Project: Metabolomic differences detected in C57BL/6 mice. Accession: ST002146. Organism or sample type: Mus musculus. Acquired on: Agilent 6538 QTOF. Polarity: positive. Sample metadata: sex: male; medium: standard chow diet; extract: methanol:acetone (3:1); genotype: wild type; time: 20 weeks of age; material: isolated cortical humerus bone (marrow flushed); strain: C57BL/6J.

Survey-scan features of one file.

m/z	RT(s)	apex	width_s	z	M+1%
215.119	1361	1.7e3	11	-	-
353.910	1361	1.5e3	48	-	-
708.504	1361	1.2e3	50	-	-
176.141	1362	4.2e3	60	-	-
162.992	1362	3.7e3	35	-	-
641.825	1362	2.3e3	69	-	-
913.776	1362	2.0e3	72	-	-
820.772	1362	1.6e3	14	-	-
751.793	1362	1.5e3	8	-	-
303.135	1362	1.4e3	19	-	-
1100.757	1362	1.4e3	16	-	-
598.842	1364	3.8e3	80	-	-
777.799	1364	2.8e3	59	-	-
845.788	1364	2.7e3	67	-	-
109.081	1364	2.6e3	33	-	-
708.800	1364	1.7e3	10	-	-
326.889	1364	1.5e3	31	-	-
939.784	1364	1.2e3	83	-	-
965.783	1364	1.2e3	30	-	-
104.104	1365	8.3e3	25	-	-
530.847	1365	2.6e3	23	-	-
289.119	1365	2.3e3	30	-	-
410.847	1365	2.1e3	64	-	-
887.763	1365	1.6e3	23	-	-
888.756	1365	1.6e3	61	-	-
981.765	1365	1.6e3	20	-	-
218.915	1366	8.4e3	102	-	-
404.905	1366	6.4e3	52	-	-
198.121	1366	4.3e3	10	-	-
719.843	1366	4.1e3	65	-	-
557.866	1366	2.5e3	40	-	-
776.790	1366	2.0e3	34	-	-
149.110	1366	2.0e3	19	-	-
228.954	1366	1.8e3	11	-	-
684.795	1366	1.8e3	59	-	-
955.754	1366	1.5e3	19	-	-
1100.736	1366	1.3e3	15	-	-
898.780	1366	1.3e3	23	-	-
199.125	1366	1.2e3	59	-	-
336.918	1368	7.3e3	27	-	-
583.873	1368	3.2e3	71	-	-
682.794	1368	2.3e3	65	-	-
844.781	1368	1.8e3	74	-	-
829.814	1368	1.6e3	20	-	-
1058.774	1368	1.5e3	29	-	-
1168.723	1368	1.2e3	26	1	82
162.996	1369	4.4e3	7	-	-
787.831	1369	2.8e3	86	-	-
871.803	1369	1.4e3	40	-	-
530.855	1370	2.3e3	12	-	-
614.810	1370	2.0e3	68	-	-
786.835	1370	1.8e3	10	-	-
887.771	1370	1.3e3	23	-	-
779.798	1370	1.2e3	12	-	-
474.927	1370	1.2e3	11	-	-
558.852	1372	2.4e3	19	-	-
750.783	1372	2.3e3	84	-	-
298.340	1372	1.7e3	65	-	-
190.039	1372	1.5e3	42	-	-
650.852	1372	1.3e3	18	-	-
352.890	1373	7.7e3	94	-	-
231.053	1373	2.1e3	29	-	-
394.876	1373	2.0e3	41	-	-
369.258	1373	1.6e3	14	-	-
453.164	1373	1.5e3	11	-	-
449.352	1373	1.4e3	102	-	-
284.907	1375	2.7e3	95	-	-
641.833	1375	2.0e3	11	-	-
369.252	1375	1.4e3	33	-	-
652.894	1375	1.4e3	34	-	-
291.110	1375	1.3e3	11	-	-
1158.717	1375	1.2e3	22	1	62
818.770	1376	2.5e3	74	-	-
153.116	1376	2.2e3	8	-	-
431.913	1376	1.5e3	30	-	-
996.721	1376	1.3e3	68	-	-
326.373	1376	1.3e3	48	-	-
336.925	1377	6.7e3	10	-	-
116.106	1377	2.9e3	12	-	-
412.844	1377	1.7e3	68	-	-
478.838	1377	1.6e3	78	-	-
354.892	1379	2.1e3	19	-	-
709.819	1379	2.0e3	12	-	-
708.800	1379	1.2e3	19	-	-
923.803	1380	2.2e3	121	-	-
341.260	1380	1.6e3	8	-	-
860.745	1380	1.5e3	25	-	-
616.804	1380	1.3e3	18	-	-
556.856	1381	5.0e3	14	-	-
259.108	1381	2.8e3	89	-	-
703.855	1381	1.7e3	22	-	-
168.151	1381	1.4e3	19	-	-
548.818	1381	1.3e3	38	-	-
301.134	1381	1.2e3	14	-	-
556.848	1383	6.0e3	97	-	-
422.875	1383	3.6e3	93	-	-
354.886	1383	1.9e3	16	-	-
273.160	1383	1.9e3	57	-	-
215.119	1383	1.6e3	14	-	-
1049.749	1383	1.6e3	74	-	-
956.745	1383	1.3e3	64	-	-
132.075	1383	1.2e3	16	-	-
447.894	1384	3.1e3	56	-	-
213.139	1384	2.9e3	22	-	-
530.847	1384	2.3e3	26	-	-
160.031	1384	2.2e3	29	-	-
558.844	1384	2.1e3	11	-	-
886.757	1384	1.8e3	83	-	-
149.115	1384	1.6e3	11	-	-
474.934	1384	1.5e3	40	-	-
480.834	1384	1.3e3	53	-	-
231.058	1385	2.1e3	19	-	-
288.150	1385	1.3e3	53	-	-
792.749	1385	1.2e3	26	-	-
305.154	1387	5.4e3	44	-	-
870.785	1387	2.4e3	80	-	-
786.826	1387	2.2e3	68	-	-
912.770	1387	1.7e3	46	-	-
1158.703	1387	1.3e3	29	-	-
447.283	1387	1.3e3	49	-	-
982.767	1387	1.3e3	22	-	-
120.983	1388	7.7e3	26	-	-
762.809	1388	2.9e3	102	-	-
666.822	1388	2.8e3	65	-	-
734.812	1388	2.0e3	5	-	-
126.969	1388	1.9e3	18	-	-
980.754	1388	1.5e3	76	-	-
199.125	1388	1.4e3	8	-	-
303.135	1388	1.3e3	61	-	-
828.802	1390	4.7e3	42	-	-
870.771	1390	2.6e3	16	-	-
709.810	1390	2.5e3	15	-	-
938.769	1390	2.4e3	76	-	-
252.959	1390	2.0e3	12	-	-
752.785	1390	1.5e3	23	-	-
640.812	1390	1.3e3	20	-	-
609.871	1390	1.3e3	44	-	-
336.918	1391	8.1e3	65	-	-
420.875	1391	7.9e3	49	-	-
651.855	1391	2.9e3	89	-	-
431.905	1391	1.7e3	11	-	-
528.902	1391	1.3e3	20	-	-
812.830	1392	2.6e3	76	-	-
354.892	1392	2.4e3	30	-	-
558.852	1392	2.4e3	64	-	-
546.823	1392	2.3e3	69	-	-
165.135	1392	1.8e3	46	-	-
897.801	1392	1.4e3	54	-	-
1210.722	1392	1.4e3	18	-	-
1185.727	1392	1.4e3	23	-	-
860.739	1392	1.3e3	16	-	-
540.878	1394	7.7e3	91	-	-
760.812	1394	6.7e3	89	-	-
744.839	1394	4.8e3	74	-	-
854.814	1394	2.4e3	78	-	-
954.745	1394	1.9e3	60	-	-
172.089	1394	1.5e3	31	-	-
1142.724	1394	1.5e3	30	-	-
855.817	1395	2.6e3	104	-	-
830.796	1395	2.2e3	59	-	-
298.016	1395	2.2e3	7	-	-
1168.735	1395	2.0e3	30	-	-
333.144	1395	1.4e3	26	-	-
1022.734	1395	1.4e3	48	-	-
1210.705	1395	1.3e3	25	-	-
420.882	1396	8.0e3	16	-	-
472.898	1396	7.0e3	72	-	-
624.837	1396	6.1e3	109	-	-
626.838	1396	2.7e3	78	-	-
1074.744	1396	1.8e3	72	-	-
1084.775	1396	1.6e3	57	-	-
635.874	1396	1.3e3	22	-	-
975.804	1396	1.3e3	67	-	-
676.854	1398	6.6e3	89	1	18
828.792	1398	5.0e3	29	-	-
305.148	1398	4.4e3	12	-	-
1042.786	1398	4.1e3	64	-	-
694.824	1398	2.6e3	86	-	-
1127.764	1398	1.7e3	63	-	-
126.973	1398	1.6e3	12	-	-
1116.718	1398	1.4e3	19	1	96
1058.776	1398	1.2e3	10	-	-
116.102	1399	3.0e3	10	-	-
1032.759	1399	2.6e3	83	1	36
966.771	1399	2.0e3	52	-	-
800.848	1399	1.7e3	25	-	-
369.258	1399	1.6e3	19	-	-
610.902	1399	1.6e3	19	-	-
1058.766	1399	1.4e3	33	-	-
616.804	1399	1.3e3	41	-	-
965.783	1399	1.3e3	42	-	-
692.827	1400	7.5e3	82	-	-
1100.748	1400	2.9e3	50	-	-
1246.746	1400	2.1e3	63	-	-
231.053	1400	2.1e3	12	-	-
282.271	1400	2.1e3	61	-	-
839.831	1400	2.0e3	46	1	44
363.925	1400	1.6e3	87	-	-
1304.705	1400	1.4e3	54	-	-
776.790	1400	1.4e3	10	-	-
165.139	1400	1.4e3	12	-	-
1006.757	1402	2.0e3	50	-	-
940.797	1402	1.6e3	65	-	-
746.881	1402	1.5e3	38	-	-
1132.693	1402	1.2e3	16	-	-
1184.706	1402	1.2e3	18	-	-
490.861	1403	2.4e3	94	-	-
907.817	1403	1.6e3	76	-	-
296.990	1403	1.6e3	80	-	-
761.820	1403	1.5e3	20	-	-
1034.757	1403	1.5e3	34	-	-
708.800	1403	1.4e3	19	-	-
228.949	1404	2.4e3	52	-	-
678.892	1404	1.9e3	53	-	-
732.862	1404	1.6e3	26	-	-
1008.791	1404	1.4e3	29	-	-
315.187	1404	1.3e3	11	-	-
556.856	1406	5.6e3	10	-	-
896.785	1406	4.5e3	83	-	-
948.802	1406	2.6e3	67	-	-
431.913	1406	2.1e3	25	-	-
1168.732	1406	1.9e3	35	-	-
530.855	1406	1.7e3	15	-	-
1236.715	1406	1.7e3	76	-	-
990.787	1406	1.6e3	86	-	-
528.902	1406	1.4e3	35	-	-
557.874	1406	1.3e3	10	-	-
159.965	1406	1.3e3	12	-	-
950.839	1406	1.3e3	61	-	-
447.283	1406	1.2e3	10	-	-
270.975	1407	6.8e3	102	-	-
974.801	1407	5.1e3	83	-	-
1016.790	1407	2.1e3	74	-	-
991.790	1407	2.0e3	72	-	-
804.838	1407	1.6e3	30	-	-
829.814	1407	1.6e3	16	-	-
906.814	1409	7.5e3	69	-	-
488.867	1409	6.1e3	95	-	-
298.022	1409	2.9e3	15	-	-
126.973	1409	2.4e3	10	-	-
567.882	1409	2.1e3	46	-	-
898.785	1409	2.0e3	63	-	-
771.845	1409	1.8e3	78	1	50
880.817	1410	2.9e3	59	-	-
240.224	1410	1.9e3	19	-	-
1102.743	1410	1.6e3	48	-	-
282.277	1410	1.3e3	5	-	-
1110.773	1411	3.3e3	50	-	-
116.106	1411	2.3e3	25	-	-
169.163	1411	1.5e3	15	-	-
872.820	1411	1.4e3	65	-	-
355.279	1411	1.2e3	10	-	-
828.802	1413	5.2e3	41	-	-
964.773	1413	3.5e3	76	-	-
598.833	1413	2.5e3	11	-	-
1314.730	1413	1.5e3	79	-	-
399.305	1413	1.3e3	26	-	-
1178.759	1414	2.7e3	59	-	-
718.835	1414	1.5e3	10	-	-
709.819	1414	1.3e3	25	-	-
434.939	1414	1.3e3	5	-	-
583.864	1415	2.2e3	16	-	-
116.102	1415	1.8e3	11	-	-
1059.776	1415	1.6e3	82	-	-
936.823	1415	1.3e3	87	-	-
282.973	1415	1.3e3	23	-	-
199.125	1415	1.3e3	20	-	-
922.801	1417	2.0e3	86	-	-
1126.757	1417	1.4e3	12	-	-
315.181	1417	1.3e3	8	-	-
829.814	1417	1.3e3	15	-	-
324.322	1417	1.3e3	18	-	-
912.762	1417	1.3e3	15	-	-
420.875	1418	6.9e3	18	-	-
231.053	1418	2.3e3	8	-	-
709.810	1418	1.7e3	34	-	-
393.199	1418	1.5e3	10	-	-
1210.715	1418	1.3e3	14	-	-
736.849	1418	1.3e3	10	-	-
306.158	1418	1.2e3	45	-	-
213.144	1419	2.5e3	18	-	-
431.913	1419	2.2e3	29	-	-
204.058	1419	2.1e3	38	-	-
406.944	1419	1.5e3	117	-	-
462.862	1419	1.3e3	14	-	-
404.905	1421	5.2e3	23	-	-
354.886	1421	1.9e3	27	-	-
431.905	1421	1.8e3	11	-	-
830.806	1421	1.7e3	14	-	-
215.139	1421	1.6e3	7	-	-
635.874	1421	1.3e3	23	-	-
252.959	1422	2.0e3	20	-	-
732.871	1422	1.4e3	14	-	-
664.874	1422	1.4e3	16	-	-
1152.759	1422	1.3e3	63	-	-
410.847	1424	1.8e3	16	-	-
379.907	1424	1.8e3	57	-	-
1006.751	1424	1.5e3	34	-	-
282.271	1425	1.9e3	48	-	-
231.058	1425	1.9e3	14	-	-
369.252	1425	1.8e3	87	-	-
240.171	1425	1.4e3	8	-	-
191.024	1425	1.2e3	49	-	-
126.969	1428	3.9e3	33	-	-
447.283	1428	1.3e3	49	-	-
168.151	1429	1.9e3	31	-	-
217.097	1430	8.8e3	45	-	-
598.833	1430	1.7e3	7	-	-
238.943	1430	1.5e3	14	-	-
472.898	1432	4.4e3	31	-	-
268.257	1432	2.5e3	139	-	-
106.952	1432	2.4e3	8	-	-
830.796	1432	1.7e3	42	-	-
460.912	1432	1.5e3	11	-	-
596.886	1432	1.5e3	15	-	-
269.991	1433	2.7e3	42	-	-
189.010	1433	2.1e3	31	-	-
291.110	1433	1.9e3	27	-	-
149.110	1433	1.8e3	69	-	-
651.864	1433	1.8e3	11	-	-
218.103	1434	1.3e3	33	-	-
762.818	1436	1.6e3	10	-	-
114.088	1436	1.4e3	33	-	-
174.010	1436	1.2e3	14	-	-
274.058	1437	1.8e3	35	-	-
542.919	1437	1.8e3	105	-	-
252.965	1437	1.6e3	29	-	-
121.964	1437	1.5e3	20	-	-
635.865	1437	1.3e3	15	-	-
305.154	1439	5.0e3	40	-	-
178.154	1439	2.0e3	69	-	-
812.830	1439	1.6e3	34	-	-
213.144	1440	2.3e3	12	-	-
379.913	1440	1.7e3	38	-	-
453.164	1440	1.6e3	23	-	-
215.119	1440	1.4e3	11	-	-
870.777	1440	1.4e3	12	-	-
355.141	1440	1.3e3	20	-	-
200.950	1441	6.9e3	37	-	-
116.106	1443	2.4e3	16	-	-
693.834	1443	1.4e3	7	-	-
188.141	1443	1.2e3	18	-	-
744.839	1444	2.4e3	8	-	-
169.168	1445	2.0e3	94	-	-
404.912	1447	3.2e3	20	-	-
116.102	1447	2.2e3	23	-	-
734.793	1447	1.4e3	22	-	-
132.075	1448	1.9e3	26	-	-
556.856	1449	4.2e3	19	-	-
289.119	1449	2.6e3	26	-	-
252.959	1449	2.2e3	14	-	-
228.954	1449	1.6e3	15	-	-
106.955	1451	2.3e3	30	-	-
746.881	1451	1.8e3	50	-	-
240.230	1451	1.7e3	27	-	-
490.868	1451	1.5e3	12	-	-
231.058	1452	2.7e3	20	-	-
702.859	1454	8.1e3	14	-	-
303.135	1454	1.3e3	34	-	-
126.969	1455	3.0e3	14	-	-
502.931	1455	1.3e3	14	-	-
189.044	1455	1.2e3	34	-	-
165.139	1456	1.3e3	11	-	-
315.187	1458	1.6e3	25	-	-
530.847	1458	1.3e3	18	-	-
528.902	1458	1.2e3	57	-	-
744.839	1459	2.4e3	31	-	-
295.936	1460	1.6e3	12	-	-
446.886	1460	1.2e3	11	-	-
198.988	1462	1.4e3	12	-	-
269.985	1463	2.6e3	20	-	-
116.106	1464	2.1e3	40	-	-
828.792	1464	1.9e3	8	-	-
540.887	1466	3.2e3	15	-	-
404.905	1467	3.1e3	26	-	-
231.053	1467	3.0e3	20	-	-
610.902	1467	1.4e3	19	-	-
168.156	1469	1.3e3	16	-	-
413.261	1469	1.3e3	18	-	-
333.150	1469	1.2e3	20	-	-
296.990	1469	1.2e3	16	-	-
149.110	1470	1.8e3	11	-	-
213.139	1470	1.6e3	29	-	-
106.955	1471	1.8e3	10	-	-
556.848	1475	2.9e3	26	-	-
291.110	1475	2.2e3	34	-	-
353.047	1475	1.5e3	33	-	-
205.038	1475	1.4e3	29	-	-
828.792	1477	2.3e3	10	-	-
165.009	1477	1.3e3	11	-	-
295.936	1477	1.3e3	8	-	-
556.856	1478	2.2e3	10	-	-
274.058	1478	1.5e3	7	-	-
198.993	1479	1.5e3	31	-	-
379.907	1479	1.4e3	18	-	-
635.874	1479	1.2e3	20	-	-
315.187	1481	1.6e3	10	-	-
354.892	1481	1.2e3	23	-	-
367.030	1482	1.8e3	14	-	-
744.848	1482	1.6e3	10	-	-
540.878	1484	3.0e3	22	-	-
282.271	1484	1.7e3	14	-	-
828.802	1486	1.8e3	14	-	-
189.010	1489	1.7e3	11	-	-
274.064	1492	1.7e3	12	-	-
116.102	1493	1.5e3	12	-	-
